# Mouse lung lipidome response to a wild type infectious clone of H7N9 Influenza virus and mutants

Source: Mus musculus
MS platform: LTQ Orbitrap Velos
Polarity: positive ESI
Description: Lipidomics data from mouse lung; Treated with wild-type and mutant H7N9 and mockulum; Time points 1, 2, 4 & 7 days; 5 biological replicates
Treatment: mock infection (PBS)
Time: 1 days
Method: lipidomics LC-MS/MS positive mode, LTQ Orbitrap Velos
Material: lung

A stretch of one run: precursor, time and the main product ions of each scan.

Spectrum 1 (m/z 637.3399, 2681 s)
311.1451,"4"
337.1959,"4"
353.2260,"6"
367.2260,"12"
375.1344,"41"
385.2415,"5"
417.1656,"4"
431.1827,"100"
432.1756,"3"
581.2836,"7"

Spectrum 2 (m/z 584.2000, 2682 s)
237.0789,"100"
238.0794,"32"
239.0755,"55"
311.0976,"5"
313.0955,"7"

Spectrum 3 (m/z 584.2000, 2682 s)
237.0285,"15"
238.0363,"7"
239.0080,"11"
373.0769,"4"
535.0965,"100"

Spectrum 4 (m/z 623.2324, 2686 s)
211.2400,"16"
227.1665,"20"
255.2284,"20"
269.2528,"15"
292.1768,"14"
293.1868,"14"
311.1150,"19"
321.2701,"15"
337.3153,"31"
367.3036,"19"
371.1058,"17"
372.0792,"26"
377.1947,"16"
417.1342,"75"
429.1608,"17"
433.3802,"19"
435.4110,"14"
503.2610,"22"
504.2010,"17"
510.3117,"20"
511.3954,"23"
526.0108,"26"
547.5514,"20"
560.6083,"35"
562.3203,"38"
563.4757,"70"
565.4197,"41"
566.6210,"60"
567.3885,"100"
568.4874,"15"
577.6373,"97"
578.5643,"44"
587.6279,"19"
604.6490,"49"
605.4773,"74"
606.4198,"31"

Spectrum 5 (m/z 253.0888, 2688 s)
59.0741,"35"
99.1381,"4"
123.0377,"4"
127.0635,"4"
141.0390,"4"
153.1417,"4"
176.9877,"14"
179.1859,"4"
193.0158,"17"
195.0443,"62"
197.2062,"6"
207.2071,"9"
210.2154,"4"
211.0007,"100"
217.2646,"13"
235.1083,"74"
235.9639,"5"

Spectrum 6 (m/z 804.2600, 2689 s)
184.0092,"100"
267.0789,"4"
281.0761,"16"
297.0090,"9"
341.1708,"9"
355.0478,"20"
361.2920,"9"
371.1092,"22"
387.3024,"17"
390.2388,"4"
418.3125,"34"
429.1195,"28"
444.2952,"17"
445.2107,"14"
503.1052,"32"
519.2258,"10"
605.6244,"20"
609.5538,"7"
618.8940,"7"
619.5704,"79"
620.4690,"4"
621.6440,"4"
631.5753,"4"
632.6494,"4"
663.5970,"10"
716.5172,"4"
717.5784,"12"
741.1726,"23"
743.6245,"5"
745.6318,"27"
746.6063,"3"
759.7762,"3"
761.5643,"8"
785.9668,"22"
786.6285,"53"
787.5898,"6"

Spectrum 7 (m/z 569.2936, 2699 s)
401.1070,"20"
457.1695,"100"
513.2314,"13"

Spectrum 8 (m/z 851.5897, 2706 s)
324.2704,"32"
385.2964,"20"
496.3577,"6"
566.3308,"27"
607.5671,"100"
788.6691,"3"
805.7484,"3"
806.6682,"32"
833.7461,"4"

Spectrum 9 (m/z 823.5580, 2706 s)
104.1069,"14"
120.9662,"12"
160.2060,"3"
184.0730,"100"
185.0763,"10"
222.0134,"60"
223.0174,"6"
223.7525,"3"
228.1249,"4"
305.9801,"91"
341.3045,"4"
380.0016,"3"
448.7942,"4"
571.2993,"4"
579.4639,"3"
598.2017,"4"
602.5250,"5"
635.9687,"3"
646.4576,"10"
660.8447,"3"
705.1302,"3"
714.6250,"4"
756.6576,"4"

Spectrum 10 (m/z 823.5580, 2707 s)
184.1320,"12"
221.9216,"28"
247.2364,"6"
293.2264,"9"
306.0559,"58"
307.0452,"6"
341.3911,"9"
385.2678,"7"
550.8544,"8"
559.4741,"7"
609.6890,"6"
628.8225,"18"
629.9386,"11"
637.1661,"6"
638.6012,"47"
651.4440,"6"
675.5483,"7"
678.6835,"7"
693.5353,"7"
705.5858,"6"
707.2750,"11"
721.4103,"9"
722.5569,"29"
728.4919,"9"
738.4692,"14"
742.6071,"8"
747.5471,"11"
763.4285,"22"
764.6812,"35"
765.6472,"11"
778.5363,"20"
787.6125,"12"
788.4604,"10"
801.0638,"6"
805.5623,"100"
806.4097,"27"

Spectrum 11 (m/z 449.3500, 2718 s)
85.0893,"18"
86.1106,"12"
99.0990,"16"
141.0945,"64"
142.0977,"54"
143.1219,"10"
148.9901,"10"
150.0576,"7"
289.2663,"30"
290.1751,"91"
291.1468,"100"
307.2541,"7"
308.1958,"25"
309.2509,"21"
391.4695,"3"
393.1218,"3"
404.3087,"4"
413.3986,"4"
430.7134,"5"
431.4501,"20"
432.3491,"5"
433.1642,"5"

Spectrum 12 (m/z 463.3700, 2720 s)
85.1157,"14"
141.0625,"27"
142.0755,"23"
143.1509,"5"
148.9886,"4"
155.1081,"20"
156.0971,"17"
157.1437,"6"
183.0222,"5"
193.1261,"3"
289.1285,"14"
290.1476,"29"
291.1212,"25"
295.1615,"3"
303.1124,"9"
304.1689,"27"
305.1602,"30"
307.2592,"5"
308.2287,"11"
309.2207,"16"
321.1370,"4"
322.1936,"15"
323.2300,"18"
333.1430,"9"
351.1833,"26"
403.1692,"6"
405.1949,"3"
417.2227,"4"
445.9432,"100"
446.6994,"5"

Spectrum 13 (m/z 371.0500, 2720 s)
116.9680,"15"
195.0358,"100"
268.9496,"8"
310.9967,"9"
329.0073,"12"
353.0435,"4"
371.0547,"6"

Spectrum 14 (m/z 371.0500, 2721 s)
128.9709,"18"
147.0477,"14"
194.9926,"22"
203.1190,"4"
241.0680,"19"
259.1399,"60"
268.7120,"7"
287.0343,"3"
295.0075,"8"
310.9791,"10"
313.1440,"3"
325.2349,"6"
326.2944,"7"
329.0184,"100"
353.0250,"27"
355.0638,"40"

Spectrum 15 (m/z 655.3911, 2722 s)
194.9576,"100"
285.3116,"16"
297.3517,"16"
311.2626,"22"
315.2358,"14"
338.1888,"14"
341.3629,"52"
343.1779,"14"
369.3989,"18"
371.3099,"26"
387.2635,"15"
408.3326,"24"
449.1736,"17"
483.3094,"14"
497.3514,"13"
509.3651,"13"
525.2861,"12"
534.4576,"19"
535.7456,"16"
543.1588,"12"
543.9207,"12"
556.5298,"16"
557.5517,"26"
563.7188,"12"
574.4154,"62"
581.7483,"22"
591.1127,"13"
592.5769,"54"
595.3733,"48"
597.4248,"41"
599.3416,"63"
609.8909,"17"
610.5670,"69"
611.4972,"22"
637.5960,"96"
638.6374,"26"

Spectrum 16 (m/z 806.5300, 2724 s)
184.0258,"74"
185.1398,"6"
194.9565,"23"
195.8980,"6"
324.2557,"8"
341.2613,"5"
357.0918,"6"
371.1920,"6"
386.4494,"5"
431.1717,"5"
446.2821,"7"
505.1938,"6"
515.5328,"8"
521.2594,"5"
533.5970,"21"
589.5819,"48"
603.6947,"5"
605.6034,"5"
607.5643,"100"
621.5475,"59"
625.5248,"6"
661.5656,"5"
665.5613,"15"
687.6001,"11"
694.7250,"7"
701.5016,"9"
705.6111,"18"
719.5428,"27"
724.7410,"10"
743.3416,"14"
746.6115,"7"
747.5106,"16"
748.6472,"5"
762.6354,"4"
787.7231,"6"
788.6017,"61"

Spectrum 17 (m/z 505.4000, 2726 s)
139.0449,"8"
195.1104,"3"
209.1852,"5"
221.1158,"8"
281.0290,"11"
283.0631,"14"
318.1068,"6"
332.2657,"6"
333.3918,"4"
341.1783,"5"
343.4056,"8"
344.1484,"4"
392.3698,"4"
405.2884,"3"
417.1909,"9"
427.3090,"5"
429.3037,"5"
442.2772,"12"
445.4164,"9"
446.0565,"5"
447.1743,"11"
449.4670,"10"
459.4944,"13"
460.3834,"100"
462.7579,"8"
469.4881,"3"
474.3302,"4"
476.1725,"4"
485.9660,"3"
487.4630,"56"
488.3297,"4"
497.1954,"7"

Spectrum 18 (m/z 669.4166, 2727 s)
369.2984,"4"
423.3965,"4"
425.2948,"5"
431.0757,"6"
432.1589,"23"
453.3774,"3"
473.9864,"8"
483.7713,"3"
484.5082,"12"
504.0580,"24"
509.5131,"4"
516.6611,"4"
521.1941,"7"
522.2186,"6"
543.6313,"4"
544.5894,"15"
545.5609,"11"
549.5653,"4"
557.4435,"6"
563.2457,"8"
564.2308,"24"
571.6199,"30"
582.3861,"3"
583.2675,"3"
587.8941,"5"
588.6281,"5"
605.7175,"5"
606.6417,"14"
611.4335,"19"
613.3596,"100"
623.5903,"14"
624.4224,"40"
633.4794,"3"
634.5716,"4"
650.7789,"5"
651.5382,"27"

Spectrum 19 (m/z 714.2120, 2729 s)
155.0300,"31"
205.2011,"8"
211.0264,"31"
239.2425,"7"
247.2264,"10"
265.2958,"50"
266.2679,"9"
285.3181,"14"
295.2983,"13"
303.2511,"27"
304.3164,"9"
321.2695,"12"
322.2679,"5"
355.0829,"29"
371.0738,"47"
375.2011,"53"
376.3635,"17"
393.2492,"71"
394.2865,"13"
401.3679,"20"
402.3648,"5"
419.3622,"16"
420.3688,"7"
429.1705,"7"
431.3301,"6"
445.1955,"5"
449.2943,"22"
450.2967,"10"
457.2024,"16"
458.2923,"7"
475.4063,"11"
577.5699,"100"
578.5715,"55"
669.4020,"51"
696.4760,"9"
697.6567,"7"

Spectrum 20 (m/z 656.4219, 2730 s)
444.1796,"5"
499.2394,"33"
500.2422,"100"
555.3019,"12"
556.3046,"69"
612.3672,"14"

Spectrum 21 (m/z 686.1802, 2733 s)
149.0450,"22"
183.1391,"6"
184.0739,"10"
193.2390,"5"
202.0012,"5"
221.0840,"20"
222.0836,"6"
223.0641,"19"
225.0430,"28"
226.0471,"6"
237.2806,"6"
237.3012,"5"
239.0961,"9"
281.0512,"23"
285.0103,"33"
287.0038,"8"
299.0610,"29"
313.7882,"5"
341.0187,"36"
342.0181,"13"
343.0171,"25"
355.0697,"100"
356.0701,"17"
357.0688,"28"
359.0292,"51"
360.0283,"21"
361.0269,"27"
402.9222,"6"
402.9858,"7"
407.8234,"6"
427.1392,"5"
429.0911,"7"
431.0862,"14"
447.8165,"5"
496.2458,"7"
622.0356,"7"

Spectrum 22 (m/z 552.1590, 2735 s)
237.0473,"100"
503.1114,"19"
507.4783,"6"
534.9178,"24"

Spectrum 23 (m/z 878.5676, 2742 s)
183.9404,"100"
550.3765,"4"
568.4081,"4"
634.5278,"15"
693.5004,"8"
791.4520,"23"
793.7236,"6"
819.5115,"3"
820.6158,"5"
833.4415,"9"
860.5691,"9"
861.6732,"4"

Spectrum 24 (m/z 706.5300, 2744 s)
184.0175,"100"
185.0369,"27"
186.0083,"10"
688.6210,"4"

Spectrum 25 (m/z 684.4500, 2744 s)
118.0499,"5"
120.9666,"3"
149.0449,"24"
164.0083,"8"
167.0561,"5"
184.0731,"14"
221.0842,"44"
223.0628,"6"
225.0427,"27"
239.0952,"18"
281.0512,"14"
285.0104,"19"
295.1053,"4"
299.0607,"17"
341.0178,"69"
355.0699,"84"
359.0285,"100"
400.9849,"12"
415.0336,"5"
418.9949,"8"
429.0887,"65"
475.0034,"5"
489.0533,"5"
499.2390,"14"
521.4537,"7"
543.4386,"10"
555.3015,"19"
611.3621,"7"
684.4539,"3"

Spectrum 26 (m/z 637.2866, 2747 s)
255.0321,"4"
257.0810,"4"
311.1399,"4"
313.1285,"5"
369.1780,"15"
393.0515,"11"
449.1697,"100"
450.1409,"13"
525.1807,"13"
581.2679,"41"
619.5753,"5"

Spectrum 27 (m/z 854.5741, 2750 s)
95.0857,"6"
102.0548,"4"
102.9238,"3"
109.1008,"5"
120.9660,"46"
121.1008,"5"
124.0372,"11"
174.8526,"3"
184.0731,"100"
195.0298,"4"
207.9972,"10"
222.0136,"86"
259.0688,"3"
305.9805,"9"
352.3345,"3"
411.3575,"4"
463.2134,"4"
465.2315,"4"
485.2050,"8"
487.2200,"4"
625.5578,"3"
767.4620,"18"

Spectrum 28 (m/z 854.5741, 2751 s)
207.9308,"4"
221.9205,"39"
305.9915,"9"
361.2645,"5"
421.4159,"4"
487.2129,"4"
552.6690,"4"
588.4023,"16"
591.4761,"4"
609.5947,"4"
610.6615,"13"
633.6008,"11"
637.6331,"4"
655.5116,"24"
669.5873,"96"
699.2909,"5"
700.3777,"7"
706.4674,"4"
714.4878,"4"
753.5034,"100"
756.4561,"14"
767.4591,"78"
768.6758,"14"
769.6287,"12"
772.3251,"4"
777.3280,"4"
791.6368,"4"
794.6312,"8"
795.5996,"5"
796.5658,"10"
808.3949,"4"
809.3356,"10"
811.4755,"10"
818.5739,"4"
836.6172,"26"
837.6036,"20"

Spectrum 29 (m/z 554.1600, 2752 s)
237.0417,"100"
238.0258,"28"
239.0321,"75"
240.1128,"11"
241.2350,"3"
313.1599,"5"
491.4340,"14"
496.4065,"4"
504.4585,"6"
505.1243,"45"
508.4748,"6"
509.4460,"25"
535.4153,"6"
536.6595,"30"
537.3427,"34"

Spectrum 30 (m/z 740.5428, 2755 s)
377.2592,"3"
599.5509,"10"
639.3613,"11"
647.5062,"6"
695.4565,"100"
722.6078,"10"

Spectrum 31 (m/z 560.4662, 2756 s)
123.0375,"8"
141.1088,"5"
153.0789,"7"
170.9939,"5"
211.2280,"4"
221.9254,"5"
253.2915,"5"
267.1381,"8"
269.2484,"7"
289.1513,"5"
313.2357,"6"
367.2268,"6"
387.2309,"7"
399.1852,"5"
403.2845,"5"
407.4346,"7"
417.3318,"6"
422.4374,"5"
430.3312,"13"
451.2503,"6"
461.4029,"100"
462.1429,"8"
476.4577,"6"
479.4670,"6"
486.3752,"5"
497.4909,"34"
499.4952,"4"
501.7722,"10"
502.5235,"13"
505.3701,"5"
507.3568,"9"
515.4430,"78"
516.2984,"16"
542.5620,"82"
543.5255,"21"
546.4251,"6"

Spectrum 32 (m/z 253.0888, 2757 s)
59.0774,"34"
99.0785,"3"
100.1342,"3"
123.0645,"5"
147.0614,"4"
155.1314,"5"
165.1335,"6"
168.9979,"9"
175.0649,"6"
177.1505,"3"
179.1267,"5"
193.0533,"20"
195.0070,"62"
197.0892,"7"
199.1883,"4"
207.1811,"13"
209.2371,"4"
210.9392,"69"
211.8617,"4"
217.2385,"19"
225.2060,"4"
235.1439,"100"
236.0683,"6"

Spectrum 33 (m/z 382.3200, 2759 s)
103.0753,"100"
382.3162,"28"

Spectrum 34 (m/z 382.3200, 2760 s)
103.0533,"100"
175.0962,"62"
337.1848,"31"
364.2642,"20"
365.2620,"6"

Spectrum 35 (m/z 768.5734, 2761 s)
95.0856,"5"
109.1012,"4"
184.0730,"5"
198.9739,"24"
239.2367,"8"
313.2735,"16"
551.5023,"100"

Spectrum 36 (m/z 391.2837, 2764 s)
71.0950,"13"
113.0524,"36"
148.9253,"95"
166.9377,"20"
260.9327,"25"
279.0727,"100"
373.3086,"8"

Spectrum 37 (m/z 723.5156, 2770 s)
119.0850,"6"
146.9818,"23"
148.9971,"11"
170.1302,"5"
184.0730,"83"
185.0763,"11"
203.0915,"7"
218.8730,"6"
286.1011,"6"
309.8665,"6"
349.9129,"7"
435.8716,"6"
470.4941,"6"
522.9037,"6"
540.4738,"100"
598.4360,"6"
664.4669,"27"
721.8725,"7"

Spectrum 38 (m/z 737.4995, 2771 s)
118.0499,"7"
184.0730,"100"
185.0767,"25"
186.0770,"16"
565.5023,"7"
596.4755,"8"
737.5058,"7"

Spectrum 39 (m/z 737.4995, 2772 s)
183.9857,"22"
185.0310,"6"
185.9743,"6"
552.5829,"15"
565.6222,"15"
595.5022,"9"
596.5260,"100"
656.6210,"6"
674.5646,"5"
676.7953,"3"
677.5801,"3"
692.5900,"4"
693.4702,"3"
719.5714,"22"

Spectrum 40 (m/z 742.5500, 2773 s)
184.1165,"19"
353.2924,"4"
379.4518,"5"
388.3737,"3"
400.4267,"4"
404.3378,"5"
425.4926,"3"
465.4645,"3"
521.5066,"5"
543.6438,"3"
564.6108,"5"
599.6163,"7"
600.7601,"5"
601.6665,"46"
602.3492,"4"
616.5653,"3"
618.6149,"7"
619.5305,"5"
627.6241,"3"
633.5040,"5"
641.5442,"3"
648.5353,"6"
649.5564,"14"
661.5781,"9"
679.5632,"16"
682.5492,"3"
683.4987,"52"
684.6151,"11"
696.3706,"10"
697.4996,"100"
699.0566,"4"
706.8866,"3"
707.6104,"4"
724.5870,"30"
725.5797,"14"
734.1091,"6"
